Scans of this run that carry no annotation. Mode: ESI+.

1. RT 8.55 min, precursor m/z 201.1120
m/z 183.095  100 | 173.148  4 | 170.994  7 | 169.035  5 | 156.985  3 | 155.025  16 | 146.995  6 | 129.054  89 | 111.083  26 | 101.091  4

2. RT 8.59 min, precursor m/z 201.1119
m/z 183.079  100 | 173.075  4 | 170.981  7 | 169.047  5 | 155.046  15 | 147.165  7 | 129.078  90 | 111.106  29 | 101.126  4

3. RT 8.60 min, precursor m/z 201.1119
m/z 183.101  100 | 171.056  6 | 169.034  6 | 157.099  4 | 155.069  14 | 147.070  8 | 129.083  94 | 111.092  29 | 101.122  4

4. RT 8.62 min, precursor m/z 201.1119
m/z 183.071  100 | 173.089  4 | 171.013  5 | 169.013  6 | 155.017  13 | 147.053  7 | 129.071  98 | 111.064  28 | 101.107  4

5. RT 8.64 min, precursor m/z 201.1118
m/z 183.055  100 | 173.066  4 | 170.991  7 | 169.032  5 | 155.031  10 | 147.097  7 | 129.057  96 | 111.051  30 | 101.076  4

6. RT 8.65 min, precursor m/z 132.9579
m/z 115.024  4 | 105.063  15 | 101.022  41 | 88.973  100 | 88.078  8 | 87.079  14

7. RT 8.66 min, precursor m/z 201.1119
m/z 183.075  100 | 171.017  5 | 169.005  5 | 155.015  9 | 147.027  6 | 129.057  89 | 111.102  28 | 101.110  4

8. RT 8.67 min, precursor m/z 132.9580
m/z 115.079  5 | 105.138  15 | 101.055  45 | 90.098  4 | 89.006  100 | 88.120  8

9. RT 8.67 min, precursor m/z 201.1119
m/z 183.070  100 | 173.050  4 | 171.015  5 | 169.094  6 | 155.057  10 | 147.063  7 | 129.057  93 | 111.098  26 | 101.070  5

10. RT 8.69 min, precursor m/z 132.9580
m/z 115.149  3 | 105.090  14 | 101.029  43 | 90.091  4 | 88.982  100 | 88.033  6 | 87.033  14 | 86.121  11

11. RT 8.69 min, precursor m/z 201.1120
m/z 183.115  100 | 171.035  5 | 169.060  6 | 157.038  3 | 155.083  9 | 147.052  7 | 129.087  93 | 111.098  29 | 101.128  5

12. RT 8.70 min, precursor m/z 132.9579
m/z 115.014  6 | 105.059  14 | 101.017  46 | 90.024  3 | 88.977  100 | 88.022  9 | 87.024  14

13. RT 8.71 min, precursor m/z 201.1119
m/z 183.118  100 | 173.129  4 | 171.064  4 | 169.059  7 | 157.074  4 | 155.196  9 | 147.111  6 | 129.103  93 | 111.127  30

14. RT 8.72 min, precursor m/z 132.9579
m/z 115.047  4 | 105.049  12 | 101.021  39 | 91.083  3 | 88.987  100 | 88.079  6 | 87.053  14

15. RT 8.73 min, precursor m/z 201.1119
m/z 184.088  5 | 183.085  100 | 173.082  3 | 171.101  5 | 169.075  7 | 155.071  8 | 147.047  7 | 129.083  91 | 111.091  28 | 101.102  4

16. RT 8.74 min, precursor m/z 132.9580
m/z 115.034  4 | 105.112  13 | 101.020  48 | 88.968  100 | 88.113  6 | 87.078  12 | 86.097  9

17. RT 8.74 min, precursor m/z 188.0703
m/z 170.056  12 | 146.730  55 | 146.117  100 | 144.332  42 | 142.331  3

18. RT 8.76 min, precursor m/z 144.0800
m/z 128.103  6 | 127.078  59 | 126.065  56 | 122.031  4 | 115.157  6 | 112.072  100 | 111.151  15 | 108.965  9 | 101.050  28 | 100.095  17 | 98.061  87 | 88.107  8 | 86.053  3 | 84.062  50 | 74.072  4

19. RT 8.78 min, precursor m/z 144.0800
m/z 140.047  3 | 128.097  7 | 127.101  38 | 118.076  8 | 117.120  84 | 113.027  6 | 112.146  100 | 111.050  24 | 108.057  9 | 102.127  29 | 101.029  17 | 99.132  11 | 70.100  4

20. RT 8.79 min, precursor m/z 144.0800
m/z 128.151  13 | 127.132  54 | 126.114  19 | 117.134  100 | 108.125  8 | 101.030  7 | 99.094  21 | 98.134  44

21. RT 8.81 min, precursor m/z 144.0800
m/z 127.040  100 | 118.135  18 | 117.112  90 | 116.141  11 | 113.842  5 | 111.046  4 | 101.045  11 | 100.074  7 | 98.104  16 | 87.125  3 | 84.086  12

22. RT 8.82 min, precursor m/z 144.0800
m/z 127.135  100 | 126.075  93 | 113.063  12 | 111.147  6 | 102.994  7 | 100.927  18 | 99.126  53 | 69.987  14 | 58.032  11

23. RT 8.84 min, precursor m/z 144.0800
m/z 128.153  6 | 127.083  56 | 126.118  15 | 117.123  100 | 112.116  56 | 100.969  4 | 100.051  4 | 72.080  11

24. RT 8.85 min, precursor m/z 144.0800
m/z 127.146  77 | 117.103  100 | 102.074  7 | 101.021  15 | 99.027  8 | 98.132  50 | 74.106  4

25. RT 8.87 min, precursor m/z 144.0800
m/z 127.119  100 | 117.156  57 | 115.150  7 | 113.037  5 | 101.064  7 | 100.012  8 | 85.017  12

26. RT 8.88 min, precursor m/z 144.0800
m/z 127.105  100 | 126.138  15 | 120.082  4 | 116.035  14 | 112.108  36 | 102.967  8 | 102.051  3 | 101.095  6 | 99.091  46 | 87.093  7 | 81.100  7

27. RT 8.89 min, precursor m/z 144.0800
m/z 128.170  5 | 127.068  100 | 126.116  34 | 117.089  27 | 116.111  21 | 115.090  5 | 112.974  7 | 112.003  44 | 102.101  11 | 101.038  7 | 99.123  31 | 98.063  31 | 87.019  6 | 85.087  9

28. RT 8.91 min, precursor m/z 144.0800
m/z 127.081  100 | 126.150  20 | 117.148  9 | 103.137  5 | 101.059  9 | 99.978  6 | 99.092  26 | 85.085  4

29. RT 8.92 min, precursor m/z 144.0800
m/z 129.148  4 | 127.040  100 | 126.073  24 | 116.145  10 | 115.042  5 | 114.096  3 | 112.086  61 | 111.087  7 | 109.122  6 | 102.130  7 | 101.062  19 | 100.125  5 | 99.125  26 | 84.098  24

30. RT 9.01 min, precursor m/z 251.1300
m/z 237.020  4 | 233.145  18 | 223.000  100 | 219.010  21 | 209.091  5 | 207.021  6 | 205.010  14 | 191.009  5

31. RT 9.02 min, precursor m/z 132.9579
m/z 115.150  4 | 105.083  18 | 101.031  54 | 97.058  4 | 91.087  3 | 90.002  5 | 88.956  100 | 88.060  7 | 87.063  13 | 86.123  10

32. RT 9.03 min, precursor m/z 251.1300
m/z 233.159  16 | 223.058  100 | 219.055  21 | 209.167  3 | 207.060  7 | 205.032  12 | 191.047  5

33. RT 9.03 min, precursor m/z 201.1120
m/z 186.149  3 | 183.120  100 | 173.200  5 | 169.076  6 | 157.064  3 | 155.019  4 | 147.064  6 | 129.102  92 | 111.107  28 | 101.094  4

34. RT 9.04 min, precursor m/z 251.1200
m/z 233.117  14 | 223.008  100 | 218.993  22 | 209.008  4 | 207.046  7 | 204.960  11 | 191.126  4

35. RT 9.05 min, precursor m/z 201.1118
m/z 186.173  5 | 183.099  100 | 173.173  5 | 169.059  7 | 157.051  4 | 155.027  4 | 147.094  6 | 129.056  91 | 111.062  26

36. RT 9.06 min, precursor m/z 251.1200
m/z 237.062  3 | 233.169  14 | 222.983  100 | 219.024  20 | 209.060  3 | 207.036  6 | 205.008  10 | 191.020  6

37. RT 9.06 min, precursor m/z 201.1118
m/z 186.111  3 | 183.091  100 | 173.098  5 | 171.058  4 | 169.079  5 | 157.081  4 | 155.118  5 | 147.129  5 | 129.045  88 | 111.069  25 | 101.119  4

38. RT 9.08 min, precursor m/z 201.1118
m/z 186.107  3 | 184.093  3 | 183.114  100 | 173.129  4 | 169.070  6 | 157.000  4 | 155.048  5 | 147.061  7 | 129.092  92 | 111.116  28 | 101.064  4

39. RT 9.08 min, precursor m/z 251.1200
m/z 236.993  3 | 233.165  13 | 223.007  100 | 218.983  19 | 209.025  5 | 207.021  8 | 205.095  10 | 190.928  5

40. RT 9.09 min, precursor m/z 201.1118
m/z 186.139  3 | 183.124  100 | 173.121  6 | 169.041  6 | 155.096  6 | 147.185  6 | 129.064  86 | 111.095  25 | 101.079  4

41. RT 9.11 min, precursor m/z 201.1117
m/z 183.116  100 | 173.125  5 | 170.997  3 | 169.025  6 | 157.124  4 | 155.120  6 | 147.164  6 | 129.089  86 | 111.098  21 | 101.047  3

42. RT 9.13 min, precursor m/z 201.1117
m/z 183.104  100 | 173.120  4 | 169.122  6 | 157.087  4 | 155.056  6 | 147.165  6 | 129.090  92 | 111.096  29 | 101.129  4

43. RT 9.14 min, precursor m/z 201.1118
m/z 183.109  100 | 173.114  5 | 171.028  4 | 169.021  7 | 157.095  3 | 155.070  5 | 147.085  9 | 129.096  98 | 111.076  31 | 101.061  3

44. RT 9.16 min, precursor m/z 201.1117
m/z 186.144  4 | 183.065  100 | 173.105  4 | 169.020  6 | 155.056  4 | 147.013  7 | 129.054  91 | 111.044  27 | 101.048  4

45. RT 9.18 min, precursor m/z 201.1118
m/z 186.158  3 | 183.103  100 | 173.066  5 | 170.982  4 | 169.060  7 | 155.138  4 | 147.149  6 | 129.058  85 | 111.063  27

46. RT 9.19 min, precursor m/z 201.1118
m/z 186.123  3 | 183.107  100 | 173.073  4 | 171.049  4 | 169.049  6 | 155.056  4 | 147.130  6 | 129.090  92 | 111.093  27 | 101.097  4

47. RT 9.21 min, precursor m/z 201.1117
m/z 183.076  100 | 173.073  3 | 169.018  7 | 157.090  4 | 155.070  5 | 147.085  6 | 129.050  86 | 111.042  25 | 101.104  4

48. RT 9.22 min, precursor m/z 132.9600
m/z 105.115  14 | 101.013  40 | 88.937  100 | 88.018  5 | 87.085  10

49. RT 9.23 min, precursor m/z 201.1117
m/z 183.083  100 | 173.156  5 | 171.082  4 | 169.018  6 | 165.166  3 | 156.982  4 | 155.142  5 | 147.099  7 | 145.134  4 | 129.086  90 | 111.103  25 | 101.058  5

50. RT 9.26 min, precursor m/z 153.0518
m/z 139.152  7 | 136.122  3 | 135.052  84 | 125.075  51 | 123.128  4 | 121.053  100 | 111.091  17 | 109.093  7 | 107.108  13 | 97.106  7 | 93.123  10 | 83.067  3 | 81.062  4

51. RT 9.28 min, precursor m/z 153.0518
m/z 139.123  7 | 136.086  5 | 135.073  91 | 125.062  49 | 121.069  100 | 109.082  6 | 107.114  13 | 97.101  7 | 95.076  7 | 93.094  9

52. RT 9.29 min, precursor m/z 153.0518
m/z 139.102  8 | 136.043  5 | 135.091  87 | 125.093  49 | 123.143  6 | 121.082  100 | 110.110  3 | 109.146  11 | 107.111  17 | 95.062  6 | 83.073  5

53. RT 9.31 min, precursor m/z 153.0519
m/z 139.020  8 | 136.088  4 | 135.072  87 | 125.083  44 | 121.086  100 | 111.059  14 | 95.129  6 | 83.093  5

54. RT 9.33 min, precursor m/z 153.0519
m/z 139.051  7 | 136.113  4 | 135.052  75 | 125.098  39 | 121.063  100 | 111.129  13 | 109.141  7 | 107.092  12 | 95.038  7 | 93.112  13 | 79.075  3

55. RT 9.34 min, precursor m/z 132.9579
m/z 105.143  16 | 101.059  43 | 89.017  100 | 88.116  4 | 87.060  9

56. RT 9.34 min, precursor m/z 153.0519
m/z 139.042  7 | 136.109  4 | 135.027  68 | 125.068  45 | 121.055  100 | 111.104  12 | 109.085  10 | 107.128  12 | 97.084  4 | 93.107  8 | 83.118  3

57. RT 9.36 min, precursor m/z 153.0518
m/z 139.030  9 | 136.142  5 | 135.086  72 | 125.121  51 | 123.021  5 | 121.092  100 | 111.081  17 | 107.142  20 | 93.100  13 | 83.095  4

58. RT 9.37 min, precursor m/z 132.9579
m/z 115.120  3 | 105.102  20 | 101.039  48 | 97.057  3 | 89.957  4 | 89.015  100 | 88.081  6 | 87.078  13

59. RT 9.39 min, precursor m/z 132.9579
m/z 105.108  22 | 101.032  39 | 91.110  3 | 88.987  100 | 88.038  5 | 87.059  11

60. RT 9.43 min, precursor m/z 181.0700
m/z 163.064  52 | 153.058  10 | 151.039  3 | 148.991  4 | 136.127  3 | 135.036  7 | 106.069  100 | 105.048  42

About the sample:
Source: Homo sapiens
MS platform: LTQ Orbitrap Velos (Thermo Scientific)
Material: maternal plasma
Dataset: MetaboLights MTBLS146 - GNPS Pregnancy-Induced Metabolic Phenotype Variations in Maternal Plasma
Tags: Homo sapiens
MassIVE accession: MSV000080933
